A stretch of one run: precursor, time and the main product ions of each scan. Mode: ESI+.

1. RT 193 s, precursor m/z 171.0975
131.929 = 10
134.939 = 6
139.019 = 9
149.953 = 6
152.947 = 12
166.003 = 4
167.015 = 15
171.099 = 100

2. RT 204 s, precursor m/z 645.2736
173.103 = 5
182.974 = 3
189.125 = 5
197.097 = 4
207.063 = 4
213.088 = 4
220.996 = 3
226.075 = 5
231.051 = 5
267.089 = 4
282.179 = 3
283.177 = 3
331.129 = 7
365.111 = 4
390.029 = 4
401.227 = 4
462.105 = 4
470.699 = 4
473.214 = 4
483.214 = 25
484.040 = 3
556.047 = 4
558.681 = 3
575.240 = 4
619.289 = 4
642.772 = 6
643.297 = 6
645.278 = 100

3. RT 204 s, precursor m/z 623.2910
85.014 = 12
93.072 = 21
95.050 = 9
109.061 = 9
123.082 = 19
143.069 = 12
145.037 = 10
147.042 = 9
162.964 = 13
163.096 = 9
172.120 = 11
177.055 = 14
183.133 = 11
205.136 = 11
207.138 = 20
243.210 = 10
256.078 = 9
267.938 = 9
281.173 = 100
281.211 = 20
282.156 = 10
282.180 = 31
284.162 = 9
305.177 = 9
315.015 = 10
350.116 = 11
438.163 = 10
606.274 = 11

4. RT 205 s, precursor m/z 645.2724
81.068 = 4
119.044 = 4
145.029 = 4
155.045 = 5
181.086 = 4
201.084 = 4
207.060 = 7
213.035 = 4
230.956 = 5
243.111 = 6
282.160 = 5
325.103 = 4
332.116 = 4
371.970 = 4
407.044 = 4
453.038 = 4
483.219 = 13
521.138 = 4
536.295 = 4
564.265 = 5
571.361 = 6
572.173 = 4
584.679 = 4
617.696 = 5
641.573 = 4
643.273 = 5
643.325 = 4
645.271 = 100

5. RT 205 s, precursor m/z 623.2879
79.054 = 10
85.023 = 12
95.046 = 9
97.027 = 15
148.120 = 14
163.073 = 18
171.119 = 12
201.124 = 9
207.134 = 18
213.158 = 9
241.115 = 9
253.104 = 12
260.090 = 10
281.109 = 10
281.173 = 100
297.122 = 9
364.960 = 11
367.084 = 9
372.071 = 10
413.980 = 11
467.663 = 10
470.033 = 9
487.657 = 10
493.658 = 10
541.169 = 9
577.207 = 14
577.310 = 10
605.126 = 10

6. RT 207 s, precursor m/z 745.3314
96.076 = 6
126.052 = 8
147.064 = 9
148.037 = 8
165.065 = 6
174.051 = 6
176.041 = 6
205.049 = 9
207.074 = 8
253.074 = 5
267.211 = 7
281.155 = 6
314.155 = 6
327.064 = 7
340.112 = 6
405.168 = 8
462.112 = 7
511.151 = 6
577.221 = 7
590.297 = 6
602.266 = 6
612.251 = 7
682.147 = 6
717.330 = 22
718.360 = 11
731.309 = 9
733.335 = 6
745.333 = 100

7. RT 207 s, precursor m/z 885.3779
118.063 = 8
141.093 = 5
146.057 = 20
157.097 = 14
162.055 = 5
172.075 = 4
185.086 = 6
207.114 = 4
224.107 = 6
225.105 = 4
243.114 = 6
260.101 = 6
261.118 = 5
276.096 = 6
279.115 = 4
286.107 = 5
286.157 = 4
289.122 = 9
306.175 = 5
307.128 = 7
312.131 = 8
329.159 = 4
330.144 = 27
385.170 = 11
418.184 = 5
692.156 = 4
868.344 = 6
885.375 = 100

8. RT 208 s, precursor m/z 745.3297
125.072 = 12
141.102 = 15
153.017 = 12
159.088 = 12
231.042 = 11
253.100 = 13
262.124 = 13
265.124 = 12
269.176 = 19
272.176 = 13
289.138 = 18
299.102 = 11
304.089 = 12
316.129 = 13
338.147 = 12
366.071 = 14
367.150 = 20
413.174 = 13
475.657 = 12
555.789 = 10
579.170 = 12
648.270 = 14
663.190 = 13
675.279 = 17
716.601 = 11
717.340 = 20
718.338 = 16
745.330 = 100

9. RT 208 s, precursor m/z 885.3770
97.047 = 3
128.892 = 3
133.082 = 4
135.064 = 3
146.057 = 8
157.099 = 4
174.055 = 4
185.090 = 5
217.127 = 3
232.099 = 3
261.125 = 7
276.097 = 7
286.152 = 4
307.124 = 5
312.132 = 3
330.140 = 11
362.152 = 4
385.176 = 5
386.173 = 5
422.115 = 2
444.170 = 3
507.186 = 3
563.250 = 3
665.101 = 3
822.338 = 3
837.195 = 3
840.271 = 2
885.379 = 100

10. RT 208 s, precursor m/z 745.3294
120.042 = 11
140.081 = 14
147.045 = 14
174.056 = 18
202.038 = 10
219.077 = 10
220.057 = 11
234.110 = 10
248.134 = 12
262.115 = 14
265.151 = 11
287.061 = 11
305.158 = 14
314.157 = 15
316.135 = 14
332.125 = 20
384.096 = 11
389.190 = 11
396.142 = 13
413.169 = 13
560.270 = 14
568.993 = 17
646.294 = 17
674.280 = 21
717.344 = 57
718.303 = 11
718.331 = 14
745.329 = 100

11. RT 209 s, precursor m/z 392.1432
218.061 = 6
226.025 = 8
239.029 = 10
261.884 = 7
269.121 = 9
275.117 = 5
276.050 = 8
280.098 = 17
313.030 = 10
314.129 = 13
327.192 = 10
328.121 = 11
334.009 = 9
338.018 = 18
340.064 = 11
345.074 = 6
369.988 = 14
374.130 = 9
392.144 = 100

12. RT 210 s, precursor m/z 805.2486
149.057 = 15
150.057 = 7
153.020 = 18
153.049 = 12
154.019 = 7
177.055 = 11
179.030 = 8
195.061 = 37
196.063 = 6
211.089 = 5
245.047 = 5
283.068 = 12
301.067 = 6
368.087 = 7
395.174 = 5
435.119 = 7
497.143 = 100
498.146 = 21
499.150 = 10
521.141 = 15
559.137 = 6
563.163 = 6
564.172 = 7
627.209 = 7
640.572 = 6
647.098 = 5
647.181 = 7
794.169 = 6

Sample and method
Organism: Citrus sinensis
Instrument: maXis 4G
Material: leaf
Strain: Valencia orange
Extract: ethanol
Study: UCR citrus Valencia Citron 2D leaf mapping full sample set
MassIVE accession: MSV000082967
